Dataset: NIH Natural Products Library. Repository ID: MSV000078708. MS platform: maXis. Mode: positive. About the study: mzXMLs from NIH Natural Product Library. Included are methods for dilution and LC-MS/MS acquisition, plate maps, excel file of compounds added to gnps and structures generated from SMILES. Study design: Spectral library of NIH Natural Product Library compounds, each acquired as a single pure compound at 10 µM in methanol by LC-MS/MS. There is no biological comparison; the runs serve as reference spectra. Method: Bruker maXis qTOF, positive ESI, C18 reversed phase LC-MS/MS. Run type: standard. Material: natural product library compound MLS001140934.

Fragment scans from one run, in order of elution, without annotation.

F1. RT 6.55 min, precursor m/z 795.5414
**Large, 20-100%** 286.960 795.546
**Medium, 5-20%** 189.089 196.001 197.990 221.192 249.015 250.182 250.995 258.975 282.138 287.969 324.098 329.192 371.162 396.062 398.776 408.058 430.909 438.084 446.071 449.710 460.239 472.077 474.043 523.747 564.725 577.037 621.112 631.797 641.379 692.796 713.362 728.356 729.984 793.264

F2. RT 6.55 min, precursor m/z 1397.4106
**Large, 20-100%** 97.064 108.044 125.060 126.055 189.088 190.095 193.111 226.958 250.110 282.133 283.128 284.129 462.051 1270.115
**Medium, 5-20%** 109.048 130.086 157.086 158.969 166.122 252.106 264.122 270.978 304.112 365.103 400.093 465.261 697.203 700.850 834.530 915.834 939.908 997.185 1040.998 1053.448 1165.932 1318.416

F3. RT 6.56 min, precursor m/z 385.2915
**Large, 20-100%** 385.290
**Medium, 5-20%** 97.067 107.049 109.063 125.093 133.033 153.058 172.117 175.127 181.054 184.960 207.042 236.020 268.741 291.033 298.300 319.026
**Small, 0-5%** 135.050 145.023 181.168 216.988 253.165 301.153

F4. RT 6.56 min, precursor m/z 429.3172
**Large, 20-100%** 429.318
**Medium, 5-20%** 108.044 159.208 159.967 192.909 200.147 215.083 226.082 226.966 233.136 235.088 257.159 258.994 268.122 274.119 285.108 286.987 293.153 307.134 311.296 312.293 325.127 328.156 361.714 365.080 365.129 365.982 371.158 374.676 380.939 389.172 401.188 406.195 409.668
**Small, 0-5%** 324.320 340.346

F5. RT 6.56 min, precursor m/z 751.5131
**Large, 20-100%** 751.517
**Medium, 5-20%** 709.378
**Small, 0-5%** 177.016 220.254 267.090 288.923 317.808 325.892 362.919 387.204 392.186 408.674 418.074 423.250 438.053 487.180 489.388 501.241 548.781 558.640 569.355 593.310 598.635 623.977 639.273 653.309 695.354 709.284 711.375 711.451 712.368 712.415 712.798 713.409 728.280 741.499

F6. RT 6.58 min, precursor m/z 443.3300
**Large, 20-100%** 109.100 153.045 184.900 199.160 205.076 228.142 268.151 296.917 311.289 333.096 334.110 335.097 337.199 338.410 342.155 343.113 355.871 357.115 370.102 371.118 373.129 374.121 375.104 384.119 385.132 385.178 386.140 387.142 398.138 399.139 399.169 400.160 400.774 401.148 413.156 443.329

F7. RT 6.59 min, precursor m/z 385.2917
**Large, 20-100%** 385.294
**Medium, 5-20%** 97.063 137.058 148.110 151.119 181.052 190.004 195.879 199.065 212.120 216.153 253.046 257.983 267.116 269.108 281.114 300.374 309.210 341.123 341.130 375.139
**Small, 0-5%** 185.087 340.144 363.310

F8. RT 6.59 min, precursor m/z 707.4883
**Large, 20-100%** 707.495
**Small, 0-5%** 119.088 128.952 189.097 200.951 220.982 243.950 258.918 259.963 260.126 265.168 321.142 339.209 345.913 349.176 357.164 362.908 372.154 391.210 417.221 429.238 456.217 468.263 481.705 506.967 507.926 514.384 525.767 539.095 539.187 545.365 558.443 588.381 681.761 705.226 705.353

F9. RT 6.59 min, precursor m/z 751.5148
**Large, 20-100%** 710.382 751.521
**Medium, 5-20%** 147.118 155.032 188.105 198.055 314.895 323.053 349.201 369.268 371.163 374.211 376.250 378.199 415.742 425.354 440.519 445.160 471.166 479.145 505.203 536.819 602.221 638.334 639.305 671.247 675.317 691.048 694.380 701.584 709.265 709.380 709.466 711.387 712.379 713.379

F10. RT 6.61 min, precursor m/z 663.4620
**Large, 20-100%** 663.468
**Small, 0-5%** 155.106 187.096 216.927 226.981 249.845 262.075 262.920 291.904 297.244 299.068 304.281 309.208 317.075 326.295 327.220 345.037 375.212 377.173 379.213 446.849 449.504 481.286 481.294 490.235 503.004 523.492 528.596 531.432 542.228 546.356 588.309 601.366 612.699 645.251 661.787

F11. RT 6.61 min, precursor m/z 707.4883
**Large, 20-100%** 707.492
**Medium, 5-20%** 129.989 226.954 502.861 565.644
**Small, 0-5%** 158.977 159.112 248.890 299.151 324.816 338.835 356.901 359.251 366.146 371.165 372.157 397.851 437.304 438.066 445.916 450.838 474.854 481.273 492.750 525.279 559.281 593.995 598.714 600.752 601.308 602.362 604.269 617.754 642.539 704.882 705.469

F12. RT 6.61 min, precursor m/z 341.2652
**Large, 20-100%** 98.981 129.069 171.082 184.049 230.092 243.108 300.157 341.265
**Small, 0-5%** 196.145

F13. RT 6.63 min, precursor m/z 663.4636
**Large, 20-100%** 663.465
**Small, 0-5%** 134.094 155.088 159.112 162.949 163.109 184.887 226.945 231.943 272.842 280.719 290.216 309.133 311.211 332.809 376.247 377.178 380.174 395.195 396.177 399.225 415.802 469.374 481.262 482.255 483.423 496.259 514.247 517.864 573.733 594.624 602.635 616.418 649.362 661.377 661.812

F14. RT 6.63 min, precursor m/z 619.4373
**Large, 20-100%** 619.439
**Small, 0-5%** 101.059 119.087 222.951 230.158 244.753 286.057 299.250 318.035 330.236 341.323 359.975 376.246 377.181 391.701 415.331 437.234 438.226 440.531 441.672 444.546 447.438 451.704 469.374 473.999 484.592 488.697 528.906 529.369 536.384 582.313 593.130 598.927 613.294 616.245 617.412

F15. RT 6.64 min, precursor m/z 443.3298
**Large, 20-100%** 160.040 165.092 169.083 173.081 217.032 282.075 284.766 291.883 316.217 335.122 370.113 370.902 372.126 376.242 386.127 395.413 399.138 436.068 436.825 440.877 441.049 441.316

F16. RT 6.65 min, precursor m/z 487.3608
**Large, 20-100%** 187.110 211.005 213.010 275.128 296.982 333.201 401.192 431.177 487.362
**Medium, 5-20%** 237.290 269.990 287.111 303.039 383.163 390.198

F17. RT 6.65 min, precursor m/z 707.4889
**Large, 20-100%** 189.094 253.831 288.925 298.015 314.132 320.860 344.219 355.297 357.107 362.199 371.152 373.287 376.246 405.297 413.192 423.311 425.215 426.244 427.799 436.954 442.961 459.099 500.417 517.199 555.108 583.144 593.111 635.259 704.474 707.490
**Medium, 5-20%** 270.863 271.106 350.276 365.103 388.988 703.392

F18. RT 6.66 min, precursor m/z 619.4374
**Large, 20-100%** 619.441
**Small, 0-5%** 147.077 163.038 243.124 286.916 292.091 317.064 328.268 332.171 336.242 339.121 345.728 351.134 357.243 361.159 379.709 409.455 411.916 422.142 426.459 437.235 437.312 452.509 455.240 479.536 483.966 510.608 528.889 531.455 556.070 584.973 603.345 604.837 613.887 616.375 616.444

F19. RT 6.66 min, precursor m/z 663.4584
**Large, 20-100%** 105.071 158.924 173.014 226.960 295.191 301.140 311.254 316.221 332.149 343.740 350.277 353.248 363.891 374.230 376.244 376.285 378.253 381.251 400.213 415.101 421.145 427.199 429.869 459.176 460.230 462.265 470.842 474.329 474.984 519.279 577.387 587.035 596.364 623.595 661.388 661.439

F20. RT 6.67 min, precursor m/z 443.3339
**Large, 20-100%** 108.086 167.055 196.945 199.180 213.100 256.773 297.078 314.112 320.091 333.100 344.146 357.111 371.114 372.119 373.141 386.146 389.110 399.154 401.173 413.173 443.337
**Medium, 5-20%** 361.162 365.141 419.141

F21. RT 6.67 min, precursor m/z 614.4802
**Large, 20-100%** 133.091 159.839 177.114 201.095 206.113 243.947 245.089 279.091 283.176 288.919 294.883 307.305 311.117 311.299 314.179 332.178 334.165 337.102 346.272 349.260 371.156 378.140 391.009 391.225 400.121 400.260 411.124 414.209 415.267 444.211 448.171 451.790 508.334 585.334 612.383 612.920

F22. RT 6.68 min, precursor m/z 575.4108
**Large, 20-100%** 575.415
**Small, 0-5%** 128.954 133.086 138.128 156.943 184.884 188.072 208.098 222.945 242.842 259.059 287.308 321.167 331.160 334.857 339.213 342.877 361.787 393.209 394.198 413.955 425.207 461.911 492.295 492.666 498.964 501.261 508.250 521.450 528.391 532.130 539.775 541.830 545.631 550.617 564.916

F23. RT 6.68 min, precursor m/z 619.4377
**Large, 20-100%** 619.443
**Medium, 5-20%** 151.964 171.066 197.071 205.108 215.122 216.933 325.839 327.044 330.233 333.061 361.182 374.184 375.193 381.286 389.841 435.242 437.250 471.348 488.272 490.350 503.125 511.297 529.824 543.759 571.320 580.687 585.932 586.462 594.602 609.202 613.168 614.943 616.435 617.305 617.413

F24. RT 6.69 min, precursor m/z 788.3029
**Large, 20-100%** 132.083 133.027 158.960 181.131 226.948 243.944 247.082 253.093 270.880 275.889 337.101 355.120 356.244 369.134 380.859 425.220 437.242 439.159 449.500 450.826 456.189 457.200 460.056 471.188 503.183 508.788 571.253 575.724 583.150 600.065 652.563 665.074 666.718 672.269 687.241 788.305

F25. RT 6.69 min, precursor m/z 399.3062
**Large, 20-100%** 139.004 140.048 168.068 172.057 184.882 265.184 267.227 283.260 311.294 329.160 343.025 397.228 397.673

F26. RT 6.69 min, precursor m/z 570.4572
**Large, 20-100%** 111.893 133.087 136.907 147.118 152.099 184.884 212.857 215.133 215.177 220.899 221.136 221.157 251.806 265.155 281.174 285.237 296.993 298.879 299.943 303.865 307.233 311.288 313.315 331.877 341.221 369.138 371.222 372.169 381.208 402.837 456.247 457.145 494.099 556.437 567.245 568.398

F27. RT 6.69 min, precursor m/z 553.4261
**Large, 20-100%** 131.083 133.080 193.918 195.815 197.980 234.156 243.118 251.090 267.097 281.200 293.174 344.845 346.703 347.945 373.207 437.446 440.235 445.979 470.449 471.343 487.327 505.360 529.356 550.598 551.346 551.645
**Medium, 5-20%** 115.961

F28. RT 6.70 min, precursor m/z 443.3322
**Large, 20-100%** 158.882 189.013 195.857 279.162 299.306 320.155 340.152 374.130 389.291 399.155 401.181 435.230 441.287 441.315 443.334
**Medium, 5-20%** 197.079 213.944 315.033 358.102 363.337 370.110 441.393

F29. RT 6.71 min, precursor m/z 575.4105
**Large, 20-100%** 575.413
**Medium, 5-20%** 233.139 259.921 301.199 449.744 535.385 566.306 569.342
**Small, 0-5%** 149.027 184.891 187.083 190.158 223.096 253.771 295.892 300.884 305.803 326.176 335.863 358.188 359.077 371.896 375.201 389.008 394.223 407.773 419.834 431.343 470.829 500.605 517.322 530.794 542.621 572.338 573.128 573.257

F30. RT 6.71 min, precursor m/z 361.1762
**Large, 20-100%** 105.065 133.064 134.068 143.081 155.036 189.124 190.048 213.109 361.174
**Medium, 5-20%** 128.065 183.779 190.128 245.298 256.199 351.708
**Small, 0-5%** 205.188

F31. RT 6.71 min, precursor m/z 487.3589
**Large, 20-100%** 487.361
**Small, 0-5%** 150.098 156.951 165.820 223.079 259.126 260.165 264.918 281.805 289.999 302.132 305.177 323.855 364.138 365.145 365.244 380.350 407.223 419.170 420.189 421.263 434.126 451.282 455.193 460.299 481.565 484.273 484.369 484.575 485.438

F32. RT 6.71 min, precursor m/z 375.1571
**Large, 20-100%** 119.088 129.071 131.829 142.079 157.060 174.083 176.061 263.056 263.107 373.149
**Medium, 5-20%** 119.111 133.068 227.107 244.093 289.061
**Small, 0-5%** 133.098 188.796

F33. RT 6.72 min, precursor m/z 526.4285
**Large, 20-100%** 121.068 133.091 176.043 177.116 193.181 199.087 211.902 220.057 275.007 282.704 283.179 290.928 295.082 301.133 309.889 320.098 328.207 360.799 371.167 397.061 400.113 410.273 443.276 446.349 468.836 472.130 476.460 482.387 524.317
**Medium, 5-20%** 222.247

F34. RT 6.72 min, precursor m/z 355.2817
**Large, 20-100%** 109.094 228.988 233.164 252.887 269.055 313.040

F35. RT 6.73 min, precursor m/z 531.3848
**Large, 20-100%** 531.385
**Small, 0-5%** 107.957 140.142 185.898 200.976 219.066 225.170 248.952 249.940 250.185 257.191 264.070 336.699 338.934 349.182 358.052 361.174 366.824 385.956 409.866 419.981 420.503 440.268 468.370 476.047 482.903 484.229 486.162 487.308 502.058 511.588 528.216 529.035 529.324 529.388 529.754

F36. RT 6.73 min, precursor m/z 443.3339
**Large, 20-100%** 443.335
**Medium, 5-20%** 133.068 151.966 163.106 213.144 233.884 236.905 304.788 398.133
**Small, 0-5%** 99.006 215.890 219.172 234.924 261.134 306.852 361.348 371.079 388.219 420.014 438.503 440.368 440.924 441.367

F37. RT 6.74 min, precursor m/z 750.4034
**Large, 20-100%** 158.962 210.265 345.195 401.205 463.820 478.421 490.201 647.989 693.346 693.420 709.378 710.384 711.380
**Medium, 5-20%** 200.979 317.047 329.243 333.075 383.937 388.223 394.298 395.761 445.277 447.165 457.212 502.656 524.750 533.416 550.303 599.240 599.781 637.308 678.314 695.327 695.379 696.329 712.388

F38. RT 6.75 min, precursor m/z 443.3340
**Large, 20-100%** 443.335
**Small, 0-5%** 109.142 155.057 161.127 197.191 197.996 211.225 213.953 219.187 235.880 236.749 240.135 250.913 258.105 258.169 261.121 263.133 263.256 282.898 323.225 354.158 371.118 377.932 378.195 389.142 394.939 400.324 411.044 414.064 428.731 438.270 441.426

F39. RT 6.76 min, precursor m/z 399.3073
**Large, 20-100%** 399.312
**Medium, 5-20%** 128.956 158.979 185.122 189.856 197.207 217.126 221.023 279.913 287.122 312.280 314.214 324.206 343.224 360.713 397.347
**Small, 0-5%** 345.173

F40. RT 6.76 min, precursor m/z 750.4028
**Large, 20-100%** 388.255 693.335 709.377 710.388 711.383
**Medium, 5-20%** 129.989 135.011 144.925 174.018 183.944 215.119 235.204 262.933 305.372 325.799 331.142 331.181 333.071 334.078 364.157 381.189 389.256 393.216 399.222 403.193 470.333 488.194 489.182 523.310 528.642 653.331 654.287 679.383 710.520 712.388 713.405
